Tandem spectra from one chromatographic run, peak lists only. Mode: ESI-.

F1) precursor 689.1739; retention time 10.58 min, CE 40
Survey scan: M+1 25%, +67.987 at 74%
++ [5-20%]: 180.9745 281.2516 464.0607 485.2172
+++ [20-50%]: 248.9633 349.2392
++++ [above 50% of base peak]: 112.9844 300.9814

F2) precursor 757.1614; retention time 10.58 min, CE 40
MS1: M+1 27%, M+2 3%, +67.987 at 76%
++ [5-20%]: 71.8938 114.0707 152.9129 161.7952 177.8822 248.9648 281.2516 349.2397
+++ [20-50%]: 59.0131 180.9758 301.0178
++++ [above 50% of base peak]: 112.9855 300.9753 711.3306

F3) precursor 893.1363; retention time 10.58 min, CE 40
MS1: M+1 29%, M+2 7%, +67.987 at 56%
++ [5-20%]: 95.0324 204.8545 626.6025 735.3130
+++ [20-50%]: 300.9619 378.3182 711.3070
++++ [above 50% of base peak]: 301.0045

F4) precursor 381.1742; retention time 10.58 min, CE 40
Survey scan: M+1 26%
+ [below 5%]: 81.1094 146.9606 149.0961 176.9587 215.0428 320.9945
++ [5-20%]: 100.9324 300.9755 367.2333
+++ [20-50%]: 99.9247 115.9199 214.1374
++++ [above 50% of base peak]: 116.9274 381.1746

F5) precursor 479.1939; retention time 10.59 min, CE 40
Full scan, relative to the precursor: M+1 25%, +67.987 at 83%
+ [below 5%]: 141.1196 262.9705
++ [5-20%]: 89.9625 118.9665 160.9774 236.8068 337.1896 351.2059 381.1969 459.0056
+++ [20-50%]: 146.9616 174.9550 300.9764
++++ [above 50% of base peak]: 411.2069

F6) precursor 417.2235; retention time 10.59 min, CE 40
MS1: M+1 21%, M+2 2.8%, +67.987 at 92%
++ [5-20%]: 300.9955
++++ [above 50% of base peak]: 112.9846 281.2488 349.2363

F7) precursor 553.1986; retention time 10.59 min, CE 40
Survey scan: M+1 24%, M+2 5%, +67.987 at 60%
++ [5-20%]: 180.9724 248.9597 300.9830 417.2229
+++ [20-50%]: 281.2487
++++ [above 50% of base peak]: 112.9846 349.2362

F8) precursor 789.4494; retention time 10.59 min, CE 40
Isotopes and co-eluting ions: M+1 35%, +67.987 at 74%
++ [5-20%]: 96.9230 159.1462 167.8931 291.7693 585.4900 669.8699
+++ [20-50%]: 112.9855 301.0139 710.9537
++++ [above 50% of base peak]: 281.2487 300.9702 349.2368

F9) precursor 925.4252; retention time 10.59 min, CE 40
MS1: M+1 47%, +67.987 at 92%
++ [5-20%]: 510.5157
+++ [20-50%]: 112.9858 821.9254
++++ [above 50% of base peak]: 300.9712 301.0148 711.4536

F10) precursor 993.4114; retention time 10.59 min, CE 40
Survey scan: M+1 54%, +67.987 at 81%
++ [5-20%]: 112.9860 191.2352 301.0062 764.7297
++++ [above 50% of base peak]: 213.8649

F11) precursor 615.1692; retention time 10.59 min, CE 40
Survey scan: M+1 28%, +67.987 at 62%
++ [5-20%]: 146.9611 174.9581 351.3802 357.3106 411.2090
++++ [above 50% of base peak]: 300.9885

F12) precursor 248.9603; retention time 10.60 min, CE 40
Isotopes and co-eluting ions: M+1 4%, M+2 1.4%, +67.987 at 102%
+ [below 5%]: 180.9727
++++ [above 50% of base peak]: 112.9846

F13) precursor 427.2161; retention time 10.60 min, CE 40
+ [below 5%]: 95.0982 181.0682 215.2366
++ [5-20%]: 86.9861 154.9750 281.2533 290.9533 300.9717 301.0117 383.1934
+++ [20-50%]: 112.9845 222.9606
++++ [above 50% of base peak]: 427.2171

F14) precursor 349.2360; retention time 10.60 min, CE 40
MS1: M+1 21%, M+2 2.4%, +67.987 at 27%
++++ [above 50% of base peak]: 281.2488 349.2364

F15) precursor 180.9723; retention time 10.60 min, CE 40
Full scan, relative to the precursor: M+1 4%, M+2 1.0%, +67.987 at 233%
+ [below 5%]: 149.0088
++++ [above 50% of base peak]: 112.9845

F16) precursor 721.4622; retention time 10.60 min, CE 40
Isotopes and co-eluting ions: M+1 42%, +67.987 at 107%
++ [5-20%]: 255.2345 271.1286 300.9776 301.0138 382.7737
+++ [20-50%]: 112.9856 585.4941
++++ [above 50% of base peak]: 281.2485 349.2366

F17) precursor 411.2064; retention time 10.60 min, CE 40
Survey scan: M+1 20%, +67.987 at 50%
+ [below 5%]: 90.9705 146.9602 172.9778 285.1057 300.9854 361.1746 363.1893 379.1849 383.2195
++ [5-20%]: 118.9652 160.9762 281.2487 381.1956
++++ [above 50% of base peak]: 411.2069

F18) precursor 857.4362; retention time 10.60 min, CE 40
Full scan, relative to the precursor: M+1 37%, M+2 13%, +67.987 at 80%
++ [5-20%]: 153.0556 279.0046 593.8647
+++ [20-50%]: 112.9850 216.8013 349.2412 711.2115 711.3496
++++ [above 50% of base peak]: 281.2513 300.9695 301.0126

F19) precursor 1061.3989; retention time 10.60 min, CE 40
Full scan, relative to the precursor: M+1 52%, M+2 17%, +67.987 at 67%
+++ [20-50%]: 112.9854 316.1856 327.8998 368.9483 760.2065
++++ [above 50% of base peak]: 281.2523 300.9955

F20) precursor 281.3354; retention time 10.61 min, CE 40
+ [below 5%]: 281.1602 281.1788 281.1996 281.2160
++++ [above 50% of base peak]: 281.2487

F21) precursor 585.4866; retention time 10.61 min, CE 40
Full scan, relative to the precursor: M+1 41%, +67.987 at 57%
++++ [above 50% of base peak]: 281.2487 585.4871

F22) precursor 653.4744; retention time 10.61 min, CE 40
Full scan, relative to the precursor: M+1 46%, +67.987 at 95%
+ [below 5%]: 57.9494 76.0802 87.9263 141.0444 191.9945 262.2924 291.2806 301.0122 429.0715 433.4467
++ [5-20%]: 300.9792
+++ [20-50%]: 585.4873
++++ [above 50% of base peak]: 281.2485 349.2361

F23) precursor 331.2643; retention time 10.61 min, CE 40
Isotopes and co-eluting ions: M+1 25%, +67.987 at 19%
+ [below 5%]: 52.9509 56.9594 78.9587 193.1130 241.1892 244.9866 290.9897 310.9960
++ [5-20%]: 262.9987 300.9676 301.0091
++++ [above 50% of base peak]: 331.2645

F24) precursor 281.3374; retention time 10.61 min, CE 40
+ [below 5%]: 281.1783 281.1988 281.2159
++++ [above 50% of base peak]: 281.2487

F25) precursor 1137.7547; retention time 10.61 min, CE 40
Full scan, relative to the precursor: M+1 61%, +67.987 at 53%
++ [5-20%]: 241.0123 279.2338 564.3481 678.7079 710.2836
+++ [20-50%]: 78.9582 255.2359 301.0214
++++ [above 50% of base peak]: 300.9804 833.5207

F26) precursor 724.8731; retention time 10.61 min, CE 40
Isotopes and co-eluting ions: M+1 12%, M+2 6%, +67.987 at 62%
++ [5-20%]: 112.9855 300.9700 301.0059 435.8295 612.6854
++++ [above 50% of base peak]: 214.9431

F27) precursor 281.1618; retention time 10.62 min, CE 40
+ [below 5%]: 281.1783 281.1986 281.2159
++++ [above 50% of base peak]: 281.2487

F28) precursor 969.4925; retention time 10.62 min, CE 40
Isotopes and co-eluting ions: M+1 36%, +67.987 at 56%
+++ [20-50%]: 306.9943 626.9547 632.4209 664.9548 710.1276 717.0965
++++ [above 50% of base peak]: 300.9685 301.0127

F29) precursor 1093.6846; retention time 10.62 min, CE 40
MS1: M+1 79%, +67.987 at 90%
++ [5-20%]: 146.1509 190.9334 585.4930 709.8837 950.8912
+++ [20-50%]: 349.2405 710.0151
++++ [above 50% of base peak]: 281.2479 300.9905

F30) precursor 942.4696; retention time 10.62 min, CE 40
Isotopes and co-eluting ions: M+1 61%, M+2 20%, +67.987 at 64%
++ [5-20%]: 279.2356 330.0190
+++ [20-50%]: 709.6898 709.8088
++++ [above 50% of base peak]: 300.9637 301.0081

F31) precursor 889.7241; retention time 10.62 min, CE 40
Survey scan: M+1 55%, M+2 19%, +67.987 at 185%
++ [5-20%]: 198.8466 481.4066 657.2865
+++ [20-50%]: 281.2531 585.4964 709.7990
++++ [above 50% of base peak]: 300.9964

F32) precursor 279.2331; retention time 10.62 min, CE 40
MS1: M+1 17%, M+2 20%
+ [below 5%]: 238.9955 259.0020
++++ [above 50% of base peak]: 279.2330

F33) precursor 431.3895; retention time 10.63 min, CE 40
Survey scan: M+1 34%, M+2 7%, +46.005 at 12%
+ [below 5%]: 84.9561 122.0369 130.9834 152.9963 158.9795 214.2595 226.9682 373.1685 389.3854
++ [5-20%]: 214.2340 300.9965
++++ [above 50% of base peak]: 431.3899

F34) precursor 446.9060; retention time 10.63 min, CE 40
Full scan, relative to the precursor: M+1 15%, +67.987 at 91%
+ [below 5%]: 178.0107 206.2317
++ [5-20%]: 300.9681 301.0117 310.9341 362.1588
+++ [20-50%]: 146.9603 242.9434
++++ [above 50% of base peak]: 174.9554

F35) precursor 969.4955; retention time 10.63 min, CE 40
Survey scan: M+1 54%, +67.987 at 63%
++ [5-20%]: 79.0014 102.8601 360.0427 408.2590
+++ [20-50%]: 300.9622 711.0182 711.1586
++++ [above 50% of base peak]: 301.0050

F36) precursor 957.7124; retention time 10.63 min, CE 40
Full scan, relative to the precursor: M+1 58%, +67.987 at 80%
++ [5-20%]: 66.9329 79.0070 264.2509
+++ [20-50%]: 349.2389 585.4903
++++ [above 50% of base peak]: 281.2490 300.9858

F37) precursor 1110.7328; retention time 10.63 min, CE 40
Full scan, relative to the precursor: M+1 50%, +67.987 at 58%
++ [5-20%]: 187.1992 738.3766
+++ [20-50%]: 279.2378 710.2621 738.5222
++++ [above 50% of base peak]: 300.9961

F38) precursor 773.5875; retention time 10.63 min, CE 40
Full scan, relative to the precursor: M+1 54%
++ [5-20%]: 63.9444 78.9581 80.0667 205.1609 245.2546 281.2524 313.1621
+++ [20-50%]: 711.9009
++++ [above 50% of base peak]: 300.9900

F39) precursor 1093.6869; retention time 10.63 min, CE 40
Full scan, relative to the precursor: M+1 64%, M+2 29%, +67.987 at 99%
++ [5-20%]: 283.8221
+++ [20-50%]: 76.9194 301.0438 349.2411 680.8403 711.9173
++++ [above 50% of base peak]: 281.2531 300.9875

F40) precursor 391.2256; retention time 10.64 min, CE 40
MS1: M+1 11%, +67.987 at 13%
++ [5-20%]: 152.9948 213.7743 300.9947 323.2228 391.2250
+++ [20-50%]: 213.7482
++++ [above 50% of base peak]: 255.2329

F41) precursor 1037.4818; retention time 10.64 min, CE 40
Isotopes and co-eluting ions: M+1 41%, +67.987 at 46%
++ [5-20%]: 105.1045 119.1065 144.0396 470.9698 728.8619
+++ [20-50%]: 550.9740 562.8204 833.5301
++++ [above 50% of base peak]: 300.9686 301.0121 712.2112

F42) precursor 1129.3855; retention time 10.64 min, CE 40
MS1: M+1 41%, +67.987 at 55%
++ [5-20%]: 212.9498 774.6780 814.2213
+++ [20-50%]: 349.2401
++++ [above 50% of base peak]: 300.9704 301.0143 711.1907

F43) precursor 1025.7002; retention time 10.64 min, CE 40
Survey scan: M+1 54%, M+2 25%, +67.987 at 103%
+++ [20-50%]: 303.7254 325.7802 349.2393 350.1249 585.4950 642.1756 712.4060
++++ [above 50% of base peak]: 281.2527 301.0035

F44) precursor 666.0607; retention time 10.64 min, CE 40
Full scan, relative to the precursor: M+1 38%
++ [5-20%]: 105.9454 106.0784 369.2388 502.6552 510.3139
+++ [20-50%]: 300.9626
++++ [above 50% of base peak]: 301.0055

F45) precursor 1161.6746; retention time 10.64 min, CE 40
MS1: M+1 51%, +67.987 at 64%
+++ [20-50%]: 98.9161 142.9461 281.2514 457.0323 521.9995 526.0876 655.5026 712.6005
++++ [above 50% of base peak]: 300.9519 301.0125

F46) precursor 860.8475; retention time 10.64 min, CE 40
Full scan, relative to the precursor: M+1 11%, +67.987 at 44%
++ [5-20%]: 403.8301
+++ [20-50%]: 300.9635 369.8411 710.1331 710.2567
++++ [above 50% of base peak]: 301.0069

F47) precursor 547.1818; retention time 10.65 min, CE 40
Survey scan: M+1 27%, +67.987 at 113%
++ [5-20%]: 107.8479 160.9778 201.9396 206.2409 449.2146 479.1952
+++ [20-50%]: 146.9620 301.0054
++++ [above 50% of base peak]: 174.9555 411.2060

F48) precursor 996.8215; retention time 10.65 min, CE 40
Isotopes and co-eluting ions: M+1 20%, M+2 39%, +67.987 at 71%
+++ [20-50%]: 134.1148 159.1539 300.9677 369.7266
++++ [above 50% of base peak]: 301.0093 711.2061

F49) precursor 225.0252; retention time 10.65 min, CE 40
+ [below 5%]: 149.0099 151.0075 156.9913 179.0571 205.0110 217.9980 218.0435
++ [5-20%]: 74.9901 157.0116 204.9923 208.9783 208.9968
+++ [20-50%]: 89.0233
++++ [above 50% of base peak]: 225.0260

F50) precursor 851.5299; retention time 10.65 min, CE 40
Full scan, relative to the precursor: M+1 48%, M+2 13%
++ [5-20%]: 152.9960 241.0150 244.2330 252.1710 314.8734 360.4070 816.6963
+++ [20-50%]: 78.9585 216.9153 300.9792 301.0109
++++ [above 50% of base peak]: 216.8897 271.2318 281.2524

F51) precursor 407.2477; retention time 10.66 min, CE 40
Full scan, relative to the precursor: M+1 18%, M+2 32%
+ [below 5%]: 52.9159 319.1271 361.1753
++ [5-20%]: 102.9565 147.0859 301.0019 339.2117 407.2469
+++ [20-50%]: 213.9855
++++ [above 50% of base peak]: 363.1855

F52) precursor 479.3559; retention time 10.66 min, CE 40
+ [below 5%]: 206.8984 381.1990 439.1591
++ [5-20%]: 118.9661 146.9599 160.9765 301.0187 337.1896 351.2064 411.3519
+++ [20-50%]: 174.9558 300.9769
++++ [above 50% of base peak]: 411.2063 479.3571

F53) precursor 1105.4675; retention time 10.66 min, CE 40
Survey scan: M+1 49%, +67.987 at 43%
++ [5-20%]: 217.7702 234.8812 275.2453 297.1451 713.0047 833.5264
++++ [above 50% of base peak]: 300.9920

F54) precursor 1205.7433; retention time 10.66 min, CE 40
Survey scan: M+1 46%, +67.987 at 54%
++ [5-20%]: 143.8170 617.2816 710.5804
+++ [20-50%]: 710.4584 833.5161
++++ [above 50% of base peak]: 300.9926

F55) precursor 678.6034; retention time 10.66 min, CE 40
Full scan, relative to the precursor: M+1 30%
++ [5-20%]: 68.9938 335.3362
++++ [above 50% of base peak]: 300.9828 678.6026

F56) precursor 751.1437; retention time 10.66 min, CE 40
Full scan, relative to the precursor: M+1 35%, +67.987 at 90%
+++ [20-50%]: 55.0711 139.1506 221.1064 371.0789 436.4940 614.6010
++++ [above 50% of base peak]: 300.9873

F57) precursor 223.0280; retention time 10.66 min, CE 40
+ [below 5%]: 93.0002 112.9856 116.9958 182.9891 202.9958 206.9968 213.7595 213.7853
++ [5-20%]: 74.9896 149.0087
++++ [above 50% of base peak]: 223.0280

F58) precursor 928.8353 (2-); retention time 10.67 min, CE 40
+++ [20-50%]: 132.3572 133.8213 139.1965 181.5265 230.3158 233.3263 603.5278 710.2044 710.3321 792.2047 1083.7993 1356.7751
++++ [above 50% of base peak]: 300.9706 301.0137

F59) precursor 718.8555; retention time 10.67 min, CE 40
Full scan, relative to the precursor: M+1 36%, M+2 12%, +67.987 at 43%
++ [5-20%]: 77.0137 83.8912 190.9455
+++ [20-50%]: 78.9584 255.2371
++++ [above 50% of base peak]: 216.1891 216.2162 300.9908

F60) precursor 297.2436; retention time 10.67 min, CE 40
++ [5-20%]: 92.9274 132.9810 190.8985 194.9915 223.0295 228.9913 256.9883 276.9950 281.0186
+++ [20-50%]: 160.9775 264.9898
++++ [above 50% of base peak]: 149.0087 297.2436

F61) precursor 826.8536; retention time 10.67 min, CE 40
+++ [20-50%]: 76.9301 155.8975 191.8442 203.8139 247.8681 277.2179 711.3682
++++ [above 50% of base peak]: 279.2364 300.9722 301.0161

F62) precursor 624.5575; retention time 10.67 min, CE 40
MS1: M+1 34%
++ [5-20%]: 145.0720 168.0647 200.1489 301.0372 529.5495
+++ [20-50%]: 281.2865 300.9778 327.2953
++++ [above 50% of base peak]: 624.5551

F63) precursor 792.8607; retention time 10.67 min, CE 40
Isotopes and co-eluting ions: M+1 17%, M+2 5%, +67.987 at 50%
++++ [above 50% of base peak]: 85.0292 140.0569 240.8422 300.9895 353.4070 565.8528

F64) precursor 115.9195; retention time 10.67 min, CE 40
++ [5-20%]: 51.4122 62.3960 76.2779 93.0513 99.9253 112.3436
++++ [above 50% of base peak]: 115.9196

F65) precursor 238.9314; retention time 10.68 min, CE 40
+ [below 5%]: 112.9845 223.0047
++ [5-20%]: 74.9896 91.0209
+++ [20-50%]: 102.9556
++++ [above 50% of base peak]: 223.0280

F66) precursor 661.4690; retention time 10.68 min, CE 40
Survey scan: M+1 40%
++ [5-20%]: 94.0120 105.0353 128.9487 300.9748 301.0090 432.2936 587.4385
+++ [20-50%]: 133.0301 160.0178 175.0420
++++ [above 50% of base peak]: 215.1514 661.4689

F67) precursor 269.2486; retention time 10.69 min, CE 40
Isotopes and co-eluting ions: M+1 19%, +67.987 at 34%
+ [below 5%]: 74.9182 132.9797 198.9228 228.9926 249.0003
++++ [above 50% of base peak]: 269.2485

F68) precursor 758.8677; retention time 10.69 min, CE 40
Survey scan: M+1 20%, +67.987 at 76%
+++ [20-50%]: 190.1230 275.2183 344.1451 406.8429 513.6026
++++ [above 50% of base peak]: 300.9707 301.0119

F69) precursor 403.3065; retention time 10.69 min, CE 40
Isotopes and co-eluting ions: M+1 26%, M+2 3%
++ [5-20%]: 101.9481 329.0162
+++ [20-50%]: 115.9208 198.9327
++++ [above 50% of base peak]: 130.9446 300.9960

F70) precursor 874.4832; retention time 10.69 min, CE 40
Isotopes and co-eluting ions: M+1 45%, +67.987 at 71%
+++ [20-50%]: 119.9586
++++ [above 50% of base peak]: 279.2379 300.9725 301.0120

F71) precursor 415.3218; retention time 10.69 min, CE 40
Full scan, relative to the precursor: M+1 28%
+ [below 5%]: 215.0291 279.2333
+++ [20-50%]: 81.0334
++++ [above 50% of base peak]: 123.0441 415.3219

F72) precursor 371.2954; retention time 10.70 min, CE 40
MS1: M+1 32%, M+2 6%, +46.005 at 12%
+ [below 5%]: 81.0339 112.9859 122.0372 135.0458 138.9290 220.9670 223.0311 283.0025 300.9734 301.0154 314.3560 329.2904
++ [5-20%]: 214.2595
++++ [above 50% of base peak]: 371.2957

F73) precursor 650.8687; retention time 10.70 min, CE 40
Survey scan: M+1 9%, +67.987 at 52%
++ [5-20%]: 174.9566 292.1491 379.4022
++++ [above 50% of base peak]: 300.9977

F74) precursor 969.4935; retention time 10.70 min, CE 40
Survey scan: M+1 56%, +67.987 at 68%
+++ [20-50%]: 75.0074 85.0403 310.9666 330.7354 355.3417 888.9427
++++ [above 50% of base peak]: 300.9748 301.0156

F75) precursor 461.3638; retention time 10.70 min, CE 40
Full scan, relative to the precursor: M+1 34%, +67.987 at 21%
++ [5-20%]: 123.0453 152.9965 156.1545 253.1210 259.1963 279.2336 285.9372 300.9689 301.0129 360.3203 386.3590 415.3271
+++ [20-50%]: 443.3529
++++ [above 50% of base peak]: 461.3648

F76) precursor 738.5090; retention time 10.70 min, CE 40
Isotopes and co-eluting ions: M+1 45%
+ [below 5%]: 96.9694 300.9910 458.2732
+++ [20-50%]: 78.9579 152.9952
++++ [above 50% of base peak]: 279.2332 738.5099

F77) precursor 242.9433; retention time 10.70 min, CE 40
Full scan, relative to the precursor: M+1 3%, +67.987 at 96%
+ [below 5%]: 160.9780
++ [5-20%]: 118.9652 214.7635
++++ [above 50% of base peak]: 146.9603 174.9554

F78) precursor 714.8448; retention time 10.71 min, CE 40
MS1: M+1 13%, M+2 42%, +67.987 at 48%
++ [5-20%]: 104.0220 257.0267 413.1126
+++ [20-50%]: 78.9584 152.9960 710.4896
++++ [above 50% of base peak]: 255.2333 300.9919

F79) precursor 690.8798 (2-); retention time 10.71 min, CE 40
++ [5-20%]: 98.9820 123.8077 131.7659 196.2625 343.8913
+++ [20-50%]: 126.1691 342.6567
++++ [above 50% of base peak]: 215.8963 215.9237 300.9954

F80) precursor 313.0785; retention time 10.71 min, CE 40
+ [below 5%]: 59.9657 145.8904 252.9935
++ [5-20%]: 93.0008 174.9571 176.9611 267.2734 272.9980 292.9877 297.0504 300.9755 301.0176
+++ [20-50%]: 74.9896
++++ [above 50% of base peak]: 91.0208

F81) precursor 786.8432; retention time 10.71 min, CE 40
++ [5-20%]: 58.9694 327.9191 548.9696 610.2042 711.0993
+++ [20-50%]: 711.2208
++++ [above 50% of base peak]: 300.9953

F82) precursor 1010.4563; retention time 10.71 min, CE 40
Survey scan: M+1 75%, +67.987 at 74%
++ [5-20%]: 194.0921 813.3182
+++ [20-50%]: 279.2368 710.5496
++++ [above 50% of base peak]: 300.9993

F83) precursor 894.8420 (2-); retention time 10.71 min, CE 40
++ [5-20%]: 193.8240 207.7103 258.6010 988.2247 1429.3877
+++ [20-50%]: 301.0202 711.6684
++++ [above 50% of base peak]: 300.9773

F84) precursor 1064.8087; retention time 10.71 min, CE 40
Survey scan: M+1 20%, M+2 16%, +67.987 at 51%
++ [5-20%]: 86.9837
+++ [20-50%]: 300.8827 300.9469 492.3203 503.0665 545.4340 711.7449 726.2217
++++ [above 50% of base peak]: 301.0000

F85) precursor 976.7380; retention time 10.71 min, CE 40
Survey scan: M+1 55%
+ [below 5%]: 94.8763 96.9697 151.9339 392.4278 501.9272 563.6301 647.1921
++ [5-20%]: 78.9586 710.6762
+++ [20-50%]: 255.2335 300.9979
++++ [above 50% of base peak]: 279.2330 976.7385

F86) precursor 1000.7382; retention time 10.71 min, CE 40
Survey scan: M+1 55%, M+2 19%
+ [below 5%]: 101.1372 152.9967 298.7416 530.2841
++ [5-20%]: 78.9587 710.1232
+++ [20-50%]: 301.0013
++++ [above 50% of base peak]: 279.2328 1000.7373

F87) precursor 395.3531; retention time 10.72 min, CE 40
+ [below 5%]: 64.0057 72.9690 180.8483 213.8575 374.9911
++ [5-20%]: 102.9476 146.9379 190.9283 300.9933
+++ [20-50%]: 213.8784 349.3484
++++ [above 50% of base peak]: 395.3540

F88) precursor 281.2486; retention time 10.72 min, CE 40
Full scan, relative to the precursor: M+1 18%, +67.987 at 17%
+ [below 5%]: 281.1562 281.1982 281.2160
++++ [above 50% of base peak]: 281.2487

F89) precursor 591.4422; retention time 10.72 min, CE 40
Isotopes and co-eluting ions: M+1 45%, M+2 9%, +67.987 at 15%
+ [below 5%]: 105.0332 114.9888 160.0160 175.0396 177.0178 180.9729 248.9603 250.9649 316.9480 318.9543
++ [5-20%]: 112.9847
+++ [20-50%]: 133.0285 576.4190
++++ [above 50% of base peak]: 591.4425

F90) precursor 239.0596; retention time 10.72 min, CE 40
+ [below 5%]: 223.0048
++ [5-20%]: 74.9896 91.0209
+++ [20-50%]: 102.9557
++++ [above 50% of base peak]: 223.0281

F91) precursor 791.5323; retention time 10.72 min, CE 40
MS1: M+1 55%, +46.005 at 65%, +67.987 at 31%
++ [5-20%]: 59.0196 73.9623 74.9941
+++ [20-50%]: 515.3173 572.6772 665.8793 791.5405
++++ [above 50% of base peak]: 279.2361 301.0016

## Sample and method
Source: Triticum aestivum
MS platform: Thermo Q Exactive HF-X Orbitrap
Sample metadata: material: grain; extract: 80% methanol; method: negative polarity, C18; strain: Zhoumai 22; cultivar: ZM22; sample source: wheat grains
Dataset: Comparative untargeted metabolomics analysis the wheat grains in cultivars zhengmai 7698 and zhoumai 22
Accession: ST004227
